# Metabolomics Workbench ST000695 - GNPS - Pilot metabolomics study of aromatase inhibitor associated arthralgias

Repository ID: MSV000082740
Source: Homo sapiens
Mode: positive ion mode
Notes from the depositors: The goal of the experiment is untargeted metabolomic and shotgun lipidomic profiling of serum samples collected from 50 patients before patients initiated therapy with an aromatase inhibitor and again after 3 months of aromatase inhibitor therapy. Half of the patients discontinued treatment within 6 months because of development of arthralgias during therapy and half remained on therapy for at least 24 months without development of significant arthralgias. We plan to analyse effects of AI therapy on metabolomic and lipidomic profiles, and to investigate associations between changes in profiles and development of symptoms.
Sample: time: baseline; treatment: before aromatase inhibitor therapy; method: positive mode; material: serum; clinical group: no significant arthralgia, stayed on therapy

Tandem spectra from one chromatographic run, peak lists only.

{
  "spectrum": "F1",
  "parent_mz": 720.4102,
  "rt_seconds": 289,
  "productMz": [83.0894, 100.1129, 184.0735, 185.0730, 621.3121, 660.2745, 677.2344, 702.5693, 718.1123, 720.4156],
  "RelativeIntensity": [1, 10, 7, 1, 9, 1, 1, 1, 1, 100]
}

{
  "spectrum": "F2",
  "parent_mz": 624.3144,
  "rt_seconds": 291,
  "productMz": [223.0508, 224.0562, 280.1169, 281.1225, 336.1805, 337.1860, 455.1306, 456.1302, 510.1896, 511.1911, 512.1942, 567.2567, 568.2591, 624.3200],
  "RelativeIntensity": [2, 2, 2, 2, 2, 2, 3, 3, 3, 11, 16, 4, 13, 100]
}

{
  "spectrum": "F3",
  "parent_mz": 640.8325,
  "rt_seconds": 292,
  "productMz": [223.0519, 224.0557, 280.1179, 336.1810, 454.1267, 455.1295, 510.1890, 511.1913, 512.1927, 566.2510, 567.2538, 622.3112, 623.3168, 624.3195],
  "RelativeIntensity": [3, 2, 2, 2, 3, 4, 9, 19, 3, 4, 16, 2, 100, 16]
}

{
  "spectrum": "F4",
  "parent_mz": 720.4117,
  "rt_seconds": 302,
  "productMz": [100.1119, 184.0719, 383.3315, 466.3472, 621.2891, 621.3314, 685.4528, 703.4555, 703.4833, 720.4119],
  "RelativeIntensity": [9, 13, 1, 5, 2, 2, 1, 3, 1, 100]
}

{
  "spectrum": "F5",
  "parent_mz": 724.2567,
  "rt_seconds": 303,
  "productMz": [667.2083, 683.2302, 724.2532],
  "RelativeIntensity": [2, 100, 25]
}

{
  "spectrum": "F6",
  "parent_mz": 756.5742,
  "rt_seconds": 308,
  "productMz": [137.1317, 177.1653, 184.0735, 191.1793, 203.1832, 285.2600, 297.2624, 327.3029, 463.4328, 543.7757, 545.5092, 562.5276, 698.5356, 756.5663],
  "RelativeIntensity": [2, 3, 9, 3, 2, 3, 2, 4, 4, 2, 48, 4, 6, 100]
}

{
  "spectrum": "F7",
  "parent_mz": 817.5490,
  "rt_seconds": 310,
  "productMz": [163.1109, 179.1078, 219.1741, 470.2278, 526.2906, 576.2740, 632.3333, 688.3942, 713.4901, 744.4600, 757.5296, 759.5739, 800.5206, 817.5443],
  "RelativeIntensity": [8, 7, 25, 11, 10, 11, 23, 59, 8, 25, 8, 7, 16, 100]
}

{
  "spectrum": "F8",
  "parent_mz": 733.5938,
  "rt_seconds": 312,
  "productMz": [184.0729, 675.5413, 733.5941],
  "RelativeIntensity": [32, 100, 11]
}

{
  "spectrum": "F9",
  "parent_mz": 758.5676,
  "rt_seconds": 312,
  "productMz": [184.0732, 515.4576, 520.3350, 638.4362, 638.4558, 639.4516, 696.2678, 697.5218, 698.5286, 700.5027, 706.4933, 758.5620],
  "RelativeIntensity": [18, 4, 1, 1, 1, 8, 1, 2, 37, 1, 1, 100]
}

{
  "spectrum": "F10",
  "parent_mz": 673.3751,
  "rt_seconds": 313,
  "productMz": [184.0728, 520.0038, 525.3050],
  "RelativeIntensity": [100, 10, 29]
}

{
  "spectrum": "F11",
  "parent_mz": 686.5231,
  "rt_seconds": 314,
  "productMz": [184.0721, 357.0645, 474.4615, 492.4792, 514.4619, 627.4621, 638.4495, 638.4800, 645.2998, 675.5412, 675.5922, 686.5273],
  "RelativeIntensity": [42, 2, 2, 5, 31, 2, 52, 4, 2, 100, 4, 42]
}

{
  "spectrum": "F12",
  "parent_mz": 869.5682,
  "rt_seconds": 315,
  "productMz": [184.0731, 675.5423, 869.5721],
  "RelativeIntensity": [18, 100, 18]
}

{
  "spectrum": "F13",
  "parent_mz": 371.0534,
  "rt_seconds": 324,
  "productMz": [59.0636, 116.9678, 118.9829, 134.9813, 162.9462, 195.0354, 222.0188, 264.2661, 268.2543, 268.9464, 310.9854, 329.0087, 361.7566, 371.0564],
  "RelativeIntensity": [14, 47, 7, 16, 46, 100, 9, 13, 10, 7, 14, 27, 45, 76]
}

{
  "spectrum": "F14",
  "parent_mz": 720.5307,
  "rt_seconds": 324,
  "productMz": [184.0758, 280.2606, 370.2545, 500.4834, 500.5067, 518.4966, 621.3504, 650.4050, 680.4219, 680.4474, 690.9985, 701.5396, 701.5789, 720.5372],
  "RelativeIntensity": [6, 2, 1, 10, 1, 7, 27, 3, 3, 2, 10, 1, 2, 100]
}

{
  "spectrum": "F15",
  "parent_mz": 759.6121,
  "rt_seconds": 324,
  "productMz": [184.0734, 701.5588],
  "RelativeIntensity": [32, 100]
}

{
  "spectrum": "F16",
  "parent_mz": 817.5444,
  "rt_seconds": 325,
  "productMz": [217.1580, 219.1749, 260.1636, 346.1747, 564.3391, 576.2714, 632.3303, 688.3945, 720.5340, 744.4573, 757.4775, 759.5740, 782.5082, 817.5392],
  "RelativeIntensity": [9, 54, 5, 10, 31, 4, 14, 18, 6, 14, 9, 8, 13, 100]
}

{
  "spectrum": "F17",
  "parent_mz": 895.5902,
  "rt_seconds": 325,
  "productMz": [184.0728, 701.5587, 895.5887],
  "RelativeIntensity": [21, 100, 17]
}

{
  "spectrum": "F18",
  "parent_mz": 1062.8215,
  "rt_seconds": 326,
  "productMz": [184.0737, 540.4851, 664.4289, 664.4730, 665.4588, 699.5318, 701.5587, 702.5380, 712.5558, 723.5370, 724.5436, 725.5195, 1045.6760, 1062.8219],
  "RelativeIntensity": [13, 3, 2, 9, 3, 6, 86, 3, 2, 100, 8, 3, 6, 44]
}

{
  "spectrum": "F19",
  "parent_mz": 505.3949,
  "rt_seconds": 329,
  "productMz": [59.0634, 89.0587, 195.0347, 408.3435, 444.9961, 445.3649, 488.3304, 505.3964],
  "RelativeIntensity": [56, 1, 4, 3, 16, 9, 8, 100]
}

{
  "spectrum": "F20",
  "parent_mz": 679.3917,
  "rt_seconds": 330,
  "productMz": [59.0627, 184.0742, 185.0777, 186.0781, 621.3485],
  "RelativeIntensity": [36, 100, 28, 11, 28]
}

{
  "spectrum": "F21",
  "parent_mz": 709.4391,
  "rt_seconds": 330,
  "productMz": [59.0621, 125.0069, 184.0751, 195.0416, 280.2628, 488.4832, 525.5245, 622.3494, 679.5123, 709.4341],
  "RelativeIntensity": [4, 1, 5, 1, 1, 1, 1, 1, 1, 100]
}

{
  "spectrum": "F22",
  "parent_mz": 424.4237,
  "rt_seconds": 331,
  "productMz": [59.0630, 133.0849, 149.0232, 162.9480, 222.0264, 230.2479, 239.1467, 355.2535, 355.7544, 364.2575, 373.2630, 407.2369, 407.3387, 424.4267],
  "RelativeIntensity": [59, 8, 9, 11, 9, 10, 34, 33, 10, 100, 13, 10, 23, 57]
}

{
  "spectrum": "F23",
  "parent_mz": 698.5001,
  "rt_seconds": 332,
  "productMz": [59.0635, 119.0867, 184.0727, 229.1250, 385.2888, 515.4612, 639.4388, 639.4724, 653.4276, 653.4534, 689.5471, 695.5583, 698.5058],
  "RelativeIntensity": [1, 12, 7, 1, 2, 5, 1, 3, 8, 15, 4, 1, 100]
}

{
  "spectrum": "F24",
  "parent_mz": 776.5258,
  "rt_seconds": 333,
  "productMz": [184.0729, 185.0743, 223.0636, 281.0515, 297.0822, 341.0182, 355.0708, 371.1024, 429.0894, 445.1192, 503.1093, 593.4518, 717.4428, 741.1982],
  "RelativeIntensity": [92, 17, 16, 39, 14, 37, 89, 100, 49, 47, 28, 16, 24, 35]
}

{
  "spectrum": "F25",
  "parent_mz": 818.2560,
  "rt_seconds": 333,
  "productMz": [59.0632, 162.9578, 184.0744, 219.1785, 355.0608, 636.0269, 711.5325, 759.4188, 759.4443, 760.5056, 760.5822, 760.6302, 766.0444, 818.2593],
  "RelativeIntensity": [7, 1, 7, 3, 1, 2, 6, 3, 13, 1, 11, 1, 3, 100]
}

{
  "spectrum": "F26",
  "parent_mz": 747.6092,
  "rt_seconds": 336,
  "productMz": [184.0740, 689.5587, 747.6041],
  "RelativeIntensity": [33, 100, 37]
}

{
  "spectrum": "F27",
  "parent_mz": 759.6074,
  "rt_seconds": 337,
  "productMz": [184.0735, 371.0396, 618.4604, 701.5584],
  "RelativeIntensity": [56, 3, 5, 100]
}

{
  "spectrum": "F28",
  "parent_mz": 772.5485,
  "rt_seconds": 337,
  "productMz": [184.0740, 529.4673, 653.4686, 711.5385, 712.5458, 713.4630, 727.5668, 772.5492],
  "RelativeIntensity": [15, 1, 2, 2, 17, 1, 1, 100]
}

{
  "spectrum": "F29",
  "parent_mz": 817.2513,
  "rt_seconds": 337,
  "productMz": [59.0619, 179.1091, 184.0706, 219.1748, 220.1806, 470.2250, 632.3190, 688.3810, 749.5473, 758.6006, 759.5754, 780.5644, 800.5249, 817.2600],
  "RelativeIntensity": [13, 23, 40, 74, 14, 22, 18, 11, 12, 12, 38, 12, 60, 100]
}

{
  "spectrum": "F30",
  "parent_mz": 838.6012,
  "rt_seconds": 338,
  "productMz": [184.0746, 780.5533, 838.6083],
  "RelativeIntensity": [10, 100, 26]
}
